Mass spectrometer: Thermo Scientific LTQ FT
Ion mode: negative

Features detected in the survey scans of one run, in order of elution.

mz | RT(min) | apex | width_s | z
564.899 | 4.86 | 8.0e3 | 17 | -
574.890 | 4.86 | 7.8e3 | 11 | -
647.892 | 4.86 | 7.3e3 | 15 | -
450.919 | 4.86 | 7.0e3 | 24 | -
520.892 | 4.86 | 6.4e3 | 12 | -
691.866 | 4.86 | 6.3e3 | 8 | -
648.888 | 4.86 | 5.7e3 | 17 | -
620.860 | 4.86 | 5.3e3 | 9 | -
690.865 | 4.88 | 8.4e3 | 15 | -
698.868 | 4.88 | 7.1e3 | 19 | -
762.869 | 4.88 | 6.9e3 | 17 | -
174.956 | 4.88 | 6.1e3 | 14 | -
577.067 | 4.88 | 5.8e3 | 24 | -
772.803 | 4.88 | 4.2e3 | 4 | -
584.887 | 4.90 | 7.6e3 | 17 | -
470.905 | 4.90 | 6.1e3 | 11 | -
576.883 | 4.90 | 5.8e3 | 14 | -
455.929 | 4.90 | 4.6e3 | 7 | -
588.852 | 4.90 | 3.9e3 | 5 | -
462.901 | 4.93 | 5.8e3 | 11 | -
226.966 | 4.96 | 5.8e3 | 11 | -
773.378 | 4.96 | 3.9e3 | 12 | 1
402.928 | 4.96 | 3.5e3 | 9 | -
400.931 | 5.00 | 5.0e3 | 9 | -
530.071 | 5.00 | 3.5e3 | 9 | -
348.921 | 5.00 | 3.3e3 | 14 | -
943.317 | 5.00 | 2.7e3 | 10 | -
636.049 | 5.00 | 2.6e3 | 12 | -
350.917 | 5.00 | 2.1e3 | 12 | -
478.062 | 5.00 | 1.8e3 | 12 | -
242.944 | 5.00 | 1.5e3 | 10 | -
1100.692 | 5.00 | 1.5e3 | 12 | -
697.215 | 5.04 | 2.4e3 | 14 | -
1041.648 | 5.04 | 2.1e3 | 12 | -
356.935 | 5.04 | 1.0e3 | 12 | -
394.109 | 5.08 | 8.7e3 | 18 | 1
416.091 | 5.08 | 7.0e3 | 14 | 1
286.950 | 5.08 | 6.0e3 | 19 | -
213.086 | 5.08 | 5.9e3 | 10 | -
852.303 | 5.08 | 4.2e3 | 10 | -
160.957 | 5.08 | 4.2e3 | 16 | -
1213.682 | 5.08 | 4.1e3 | 12 | 1
288.947 | 5.08 | 4.1e3 | 17 | -
568.074 | 5.08 | 3.7e3 | 16 | -
264.968 | 5.08 | 3.5e3 | 14 | -
207.060 | 5.08 | 3.3e3 | 16 | -
162.954 | 5.08 | 3.0e3 | 14 | -
570.071 | 5.08 | 2.4e3 | 12 | -
865.301 | 5.08 | 2.3e3 | 14 | -
380.129 | 5.08 | 2.1e3 | 12 | -
440.929 | 5.08 | 2.1e3 | 12 | -
304.113 | 5.08 | 1.6e3 | 10 | -
462.911 | 5.08 | 1.6e3 | 10 | -
1135.665 | 5.08 | 1.4e3 | 10 | -
314.951 | 5.08 | 1.2e3 | 12 | -
222.956 | 5.13 | 2.3e3 | 14 | -
644.243 | 5.16 | 9.7e3 | 9 | -
758.238 | 5.16 | 6.8e3 | 11 | -
867.304 | 5.16 | 2.3e3 | 10 | -
173.104 | 5.20 | 9.2e3 | 8 | -
722.879 | 5.44 | 1.0e4 | 6 | -
802.703 | 5.46 | 8.5e3 | 9 | -
703.112 | 5.98 | 9.9e3 | 7 | -
576.120 | 6.08 | 9.9e3 | 10 | -
255.004 | 6.19 | 9.6e3 | 6 | -
699.197 | 6.19 | 8.3e3 | 5 | -
295.067 | 6.22 | 9.1e3 | 8 | -
191.020 | 6.24 | 1.0e4 | 6 | -
161.046 | 6.24 | 4.5e3 | 8 | -
565.049 | 6.27 | 8.2e3 | 20 | -
631.174 | 6.27 | 8.0e3 | 10 | -
487.179 | 6.30 | 3.8e3 | 13 | -
293.049 | 6.32 | 8.4e3 | 15 | -
443.016 | 6.32 | 4.7e3 | 12 | -
561.080 | 6.32 | 4.5e3 | 12 | -
251.041 | 6.32 | 4.3e3 | 6 | -
342.113 | 6.32 | 3.7e3 | 8 | -
567.179 | 6.32 | 3.0e3 | 16 | -
659.396 | 6.35 | 9.8e3 | 18 | -
575.080 | 6.35 | 9.8e3 | 8 | -
323.029 | 6.35 | 8.5e3 | 8 | -
261.073 | 6.35 | 6.7e3 | 6 | -
471.076 | 6.35 | 5.3e3 | 13 | -
572.156 | 6.35 | 4.4e3 | 10 | -
435.045 | 6.35 | 2.7e3 | 10 | -
471.136 | 6.38 | 1.0e4 | 7 | -
537.123 | 6.38 | 9.5e3 | 7 | -
384.079 | 6.38 | 9.0e3 | 8 | -
454.121 | 6.38 | 8.1e3 | 7 | -
638.196 | 6.38 | 7.3e3 | 7 | -
543.050 | 6.38 | 7.1e3 | 8 | -
359.057 | 6.38 | 6.6e3 | 7 | -
529.170 | 6.38 | 4.9e3 | 12 | -
400.030 | 6.38 | 3.9e3 | 15 | -
402.026 | 6.38 | 3.1e3 | 8 | -
389.071 | 6.40 | 9.7e3 | 8 | -
1145.692 | 6.40 | 9.5e3 | 15 | 1
411.079 | 6.40 | 9.0e3 | 8 | -
348.103 | 6.40 | 8.2e3 | 16 | -
217.035 | 6.40 | 7.7e3 | 8 | -
